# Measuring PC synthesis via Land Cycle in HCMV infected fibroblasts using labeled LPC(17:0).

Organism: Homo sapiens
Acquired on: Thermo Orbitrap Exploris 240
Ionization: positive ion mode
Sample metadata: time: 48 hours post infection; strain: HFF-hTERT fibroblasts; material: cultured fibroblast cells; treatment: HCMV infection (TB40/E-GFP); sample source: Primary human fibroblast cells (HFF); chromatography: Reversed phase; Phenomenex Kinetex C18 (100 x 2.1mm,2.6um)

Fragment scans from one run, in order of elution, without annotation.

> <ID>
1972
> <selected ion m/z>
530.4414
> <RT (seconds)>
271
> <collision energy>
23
                 mz  Relative intensity
            162.971                  34
            169.215                  35
            213.992                  41
            275.092                  38
            333.773                  43
            389.268                 100
            456.311                  41
            471.250                  36
//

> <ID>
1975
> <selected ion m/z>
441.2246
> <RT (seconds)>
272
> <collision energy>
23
                 mz  Relative intensity
             66.048                   2
             88.978                   2
             93.097                   2
            213.856                   2
            228.967                   2
            441.224                 100
//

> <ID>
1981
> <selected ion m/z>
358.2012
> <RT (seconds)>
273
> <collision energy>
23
                 mz  Relative intensity
            358.368                 100
//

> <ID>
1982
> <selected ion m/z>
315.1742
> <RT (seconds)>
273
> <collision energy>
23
                 mz  Relative intensity
             61.231                  71
             62.842                  73
             63.420                  74
             65.978                  83
             66.605                  78
            112.641                  76
            114.278                  70
            194.256                  85
            219.524                  80
            283.441                 100
//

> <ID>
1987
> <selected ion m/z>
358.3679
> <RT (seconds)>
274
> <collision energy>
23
                 mz  Relative intensity
            358.368                 100
//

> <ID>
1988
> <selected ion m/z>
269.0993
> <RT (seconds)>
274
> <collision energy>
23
                 mz  Relative intensity
            269.099                 100
//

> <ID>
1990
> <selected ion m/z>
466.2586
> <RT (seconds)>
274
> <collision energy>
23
                 mz  Relative intensity
             54.045                  73
             67.896                  89
            115.135                  87
            139.957                  77
            182.063                 100
            189.165                  90
            315.785                  82
            344.088                  88
            395.304                  85
//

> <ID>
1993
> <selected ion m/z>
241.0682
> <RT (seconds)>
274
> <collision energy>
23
                 mz  Relative intensity
             54.896                   9
            202.089                  17
            207.789                   9
            223.205                  10
            236.062                  11
            241.068                 100
//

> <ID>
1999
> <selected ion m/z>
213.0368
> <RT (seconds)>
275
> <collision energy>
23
                 mz  Relative intensity
             48.980                 100
//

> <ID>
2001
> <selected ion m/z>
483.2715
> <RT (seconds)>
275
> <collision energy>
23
                 mz  Relative intensity
            129.084                  67
            287.951                  64
            364.294                  65
            385.882                  74
            452.300                  70
            467.358                 100
//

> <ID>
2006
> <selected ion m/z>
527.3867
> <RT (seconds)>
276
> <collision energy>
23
                 mz  Relative intensity
            164.009                  11
            184.073                 100
            349.672                   3
            364.292                   4
            386.276                   7
            387.291                   3
            439.406                   3
            483.249                   3
            484.251                  35
            509.375                   3
            527.384                  15
//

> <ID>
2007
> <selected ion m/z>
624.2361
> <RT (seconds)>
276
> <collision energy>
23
                 mz  Relative intensity
             75.898                  17
             86.050                  15
            112.952                  18
            120.974                  16
            139.929                  16
            184.074                 100
            228.967                  22
            345.226                  20
            451.118                  16
            457.270                  15
//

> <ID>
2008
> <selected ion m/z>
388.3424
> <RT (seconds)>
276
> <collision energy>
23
                 mz  Relative intensity
             87.044                  38
            334.198                   2
            388.342                 100
//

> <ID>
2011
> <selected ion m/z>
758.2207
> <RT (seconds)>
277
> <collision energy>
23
                 mz  Relative intensity
            149.045                  14
            202.089                   9
            221.085                  12
            225.044                  13
            239.095                  18
            281.051                  47
            295.103                  10
            299.062                 100
            341.018                  21
            355.069                  54
            359.028                  33
            415.038                  40
            429.089                  61
            503.108                  55
//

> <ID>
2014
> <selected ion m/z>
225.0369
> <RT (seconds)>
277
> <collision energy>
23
                 mz  Relative intensity
             59.978                 100
             68.102                  94
            110.127                 100
//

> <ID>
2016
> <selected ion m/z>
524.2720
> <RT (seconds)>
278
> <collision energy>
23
                 mz  Relative intensity
            184.073                  92
            185.077                   7
            186.078                   3
            481.231                   8
            524.272                 100
//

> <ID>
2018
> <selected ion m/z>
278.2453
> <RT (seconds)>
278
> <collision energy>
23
                 mz  Relative intensity
             76.935                  13
             99.015                  15
            119.960                  16
            162.932                  14
            202.089                  28
            228.964                  22
            278.246                 100
//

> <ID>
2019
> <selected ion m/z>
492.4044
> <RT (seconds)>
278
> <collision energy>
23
                 mz  Relative intensity
            115.866                  35
            184.073                 100
            185.077                  41
            209.118                  44
            228.969                  64
            254.290                  36
            333.312                  40
            355.930                  35
//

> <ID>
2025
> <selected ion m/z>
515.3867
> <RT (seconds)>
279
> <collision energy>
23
                 mz  Relative intensity
            184.073                 100
            515.386                  16
//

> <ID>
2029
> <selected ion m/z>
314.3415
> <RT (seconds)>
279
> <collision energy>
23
                 mz  Relative intensity
            314.281                   2
            314.341                 100
//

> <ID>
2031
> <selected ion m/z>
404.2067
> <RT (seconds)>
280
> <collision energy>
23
                 mz  Relative intensity
             50.074                 100
             55.010                  83
             89.027                  87
            179.059                  93
            190.224                  86
            198.831                  88
            203.071                  85
//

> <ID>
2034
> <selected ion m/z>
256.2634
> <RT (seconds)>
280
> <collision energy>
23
                 mz  Relative intensity
            256.263                 100
//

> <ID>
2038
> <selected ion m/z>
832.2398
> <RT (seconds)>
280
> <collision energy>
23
                 mz  Relative intensity
            156.984                   8
            158.810                   7
            159.849                   8
            221.085                   9
            239.095                  16
            281.051                  16
            299.062                  34
            355.070                 100
            359.028                  12
            394.792                   8
            415.036                  11
            429.090                  19
            803.062                   9
            806.835                   9
//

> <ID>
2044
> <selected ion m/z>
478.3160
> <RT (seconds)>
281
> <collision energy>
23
                 mz  Relative intensity
             97.115                  82
            108.048                  86
            212.203                 100
            215.260                  87
            234.176                  90
//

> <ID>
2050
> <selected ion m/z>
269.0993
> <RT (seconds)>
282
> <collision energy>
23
                 mz  Relative intensity
             50.225                  78
             51.343                  79
             65.821                  86
             75.907                  77
            102.201                  76
            121.029                  97
            134.683                  99
            198.903                  80
            228.712                 100
//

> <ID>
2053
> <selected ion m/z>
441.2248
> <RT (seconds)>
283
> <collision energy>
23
                 mz  Relative intensity
             56.061                   1
             75.873                   1
            181.809                   1
            441.224                 100
//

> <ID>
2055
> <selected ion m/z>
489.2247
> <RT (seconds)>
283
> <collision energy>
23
                 mz  Relative intensity
             69.009                   3
             85.004                   2
            123.958                   2
            184.173                   2
            188.832                   3
            197.931                   2
            202.089                   4
            377.188                   2
            489.225                 100
//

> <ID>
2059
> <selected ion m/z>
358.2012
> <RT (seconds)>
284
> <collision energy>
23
                 mz  Relative intensity
            296.331                 100
//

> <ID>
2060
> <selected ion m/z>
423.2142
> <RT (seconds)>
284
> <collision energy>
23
                 mz  Relative intensity
             59.985                   2
             74.909                   2
             91.947                   2
            423.214                 100
//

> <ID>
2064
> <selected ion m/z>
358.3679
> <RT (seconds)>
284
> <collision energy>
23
                 mz  Relative intensity
            296.330                   1
            358.368                 100
//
